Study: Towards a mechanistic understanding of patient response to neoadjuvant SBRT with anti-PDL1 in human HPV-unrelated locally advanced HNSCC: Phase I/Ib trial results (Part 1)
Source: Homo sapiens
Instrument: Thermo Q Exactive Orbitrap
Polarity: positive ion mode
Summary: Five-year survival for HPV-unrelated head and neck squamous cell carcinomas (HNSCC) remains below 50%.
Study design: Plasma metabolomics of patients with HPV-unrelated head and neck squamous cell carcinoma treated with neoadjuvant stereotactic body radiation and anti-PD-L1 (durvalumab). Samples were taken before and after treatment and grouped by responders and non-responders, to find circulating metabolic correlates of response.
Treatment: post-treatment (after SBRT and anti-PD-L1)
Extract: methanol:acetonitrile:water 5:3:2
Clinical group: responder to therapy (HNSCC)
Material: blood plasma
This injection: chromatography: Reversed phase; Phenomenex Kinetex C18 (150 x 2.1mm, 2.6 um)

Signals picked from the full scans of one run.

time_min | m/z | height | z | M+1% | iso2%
1.10 | 112.062 | 2.7e4 | - | - | -
1.11 | 205.086 | 7.8e4 | - | - | -
1.11 | 232.980 | 5.1e4 | - | - | -
1.11 | 183.065 | 3.8e4 | - | - | -
1.11 | 198.992 | 3.8e4 | - | - | -
1.11 | 225.185 | 3.6e4 | - | - | -
1.11 | 172.206 | 3.6e4 | - | - | -
1.11 | 95.044 | 3.4e4 | - | - | -
1.11 | 166.050 | 3.4e4 | - | - | -
1.11 | 150.027 | 3.3e4 | - | - | -
1.11 | 117.960 | 2.9e4 | - | - | -
1.11 | 217.107 | 2.8e4 | - | - | -
1.11 | 118.032 | 2.5e4 | - | - | -
1.11 | 595.135 | 2.3e4 | - | - | -
1.11 | 197.117 | 2.9e4 | - | - | -
1.13 | 99.513 | 7.6e4 | - | - | -
1.13 | 84.960 | 6.2e4 | - | - | -
1.13 | 140.996 | 3.7e4 | - | - | -
1.13 | 152.036 | 3.4e4 | - | - | -
1.13 | 158.986 | 2.8e4 | - | - | -
1.13 | 127.075 | 9.0e4 | - | - | -
1.13 | 137.096 | 4.5e4 | - | - | -
1.13 | 70.030 | 3.9e4 | - | - | -
1.13 | 169.046 | 3.4e4 | - | - | -
1.13 | 100.510 | 3.0e4 | - | - | -
1.13 | 154.123 | 2.9e4 | - | - | -
1.13 | 227.022 | 2.6e4 | - | - | -
1.14 | 153.033 | 4.9e4 | - | - | -
1.14 | 161.969 | 4.3e4 | - | - | -
1.14 | 657.226 | 4.0e4 | - | - | -
1.14 | 181.988 | 3.9e4 | - | - | -
1.14 | 322.077 | 3.8e4 | - | - | -
1.14 | 510.185 | 3.2e4 | - | - | -
1.14 | 89.072 | 2.7e4 | - | - | -
1.14 | 101.080 | 2.4e4 | - | - | -
1.15 | 129.055 | 1.8e5 | - | - | -
1.15 | 135.117 | 3.7e4 | - | - | -
1.15 | 100.012 | 3.5e4 | - | - | -
1.15 | 212.092 | 2.4e4 | - | - | -
1.16 | 241.179 | 3.2e4 | - | - | -
1.16 | 186.112 | 3.0e4 | - | - | -
1.16 | 172.018 | 4.6e4 | - | - | -
1.16 | 100.025 | 3.3e4 | - | - | -
1.16 | 115.095 | 2.9e4 | - | - | -
1.16 | 179.106 | 2.6e4 | - | - | -
1.17 | 176.013 | 1.1e5 | - | - | -
1.17 | 209.092 | 6.1e4 | - | - | -
1.17 | 173.030 | 5.1e4 | - | - | -
1.17 | 115.087 | 3.0e4 | - | - | -
1.18 | 337.074 | 7.6e4 | - | - | -
1.18 | 374.097 | 2.7e4 | - | - | -
1.18 | 594.157 | 2.5e4 | - | - | -
1.18 | 163.112 | 2.3e4 | - | - | -
1.18 | 361.150 | 2.0e4 | - | - | -
1.20 | 762.178 | 2.4e4 | - | - | -
1.20 | 152.082 | 3.1e4 | - | - | -
1.20 | 125.023 | 2.7e4 | - | - | -
1.21 | 190.107 | 2.4e4 | - | - | -
1.22 | 105.091 | 2.9e4 | - | - | -
1.22 | 91.055 | 2.1e4 | - | - | -
1.23 | 69.071 | 3.7e4 | - | - | -
1.24 | 155.107 | 1.5e5 | - | - | -
1.24 | 106.050 | 2.8e4 | - | - | -
1.24 | 154.123 | 2.4e4 | - | - | -
1.24 | 213.185 | 6.7e4 | - | - | -
1.24 | 167.070 | 5.7e4 | - | - | -
1.24 | 146.060 | 2.7e4 | - | - | -
1.24 | 667.175 | 2.6e4 | - | - | -
1.24 | 192.065 | 2.3e4 | - | - | -
1.25 | 109.102 | 1.1e5 | - | - | -
1.25 | 269.247 | 2.6e4 | - | - | -
1.25 | 436.165 | 2.4e4 | - | - | -
1.25 | 117.960 | 2.2e4 | - | - | -
1.26 | 149.045 | 1.6e5 | - | - | -
1.26 | 139.112 | 6.3e4 | - | - | -
1.26 | 127.112 | 5.7e4 | - | - | -
1.26 | 133.101 | 3.1e4 | - | - | -
1.26 | 152.100 | 2.3e4 | - | - | -
1.26 | 360.150 | 1.4e5 | - | - | -
1.26 | 157.122 | 6.3e4 | - | - | -
1.26 | 116.053 | 6.3e4 | - | - | -
1.26 | 150.014 | 5.1e4 | - | - | -
1.26 | 126.103 | 5.1e4 | - | - | -
1.26 | 202.029 | 3.7e4 | - | - | -
1.26 | 94.066 | 3.4e4 | - | - | -
1.26 | 510.185 | 2.7e4 | - | - | -
1.26 | 632.190 | 2.4e4 | - | - | -
1.26 | 762.178 | 2.4e4 | - | - | -
1.27 | 171.101 | 8.4e4 | - | - | -
1.27 | 87.081 | 6.7e4 | - | - | -
1.27 | 215.164 | 3.4e4 | - | - | -
1.27 | 520.139 | 3.2e4 | - | - | -
1.27 | 297.242 | 3.0e4 | - | - | -
1.28 | 185.153 | 4.9e4 | - | - | -
1.28 | 171.138 | 4.9e4 | - | - | -
1.28 | 99.056 | 1.7e5 | - | - | -
1.28 | 123.117 | 4.9e4 | - | - | -
1.28 | 228.232 | 3.6e4 | - | - | -
1.28 | 174.076 | 3.2e4 | - | - | -
1.28 | 165.091 | 2.9e4 | - | - | -
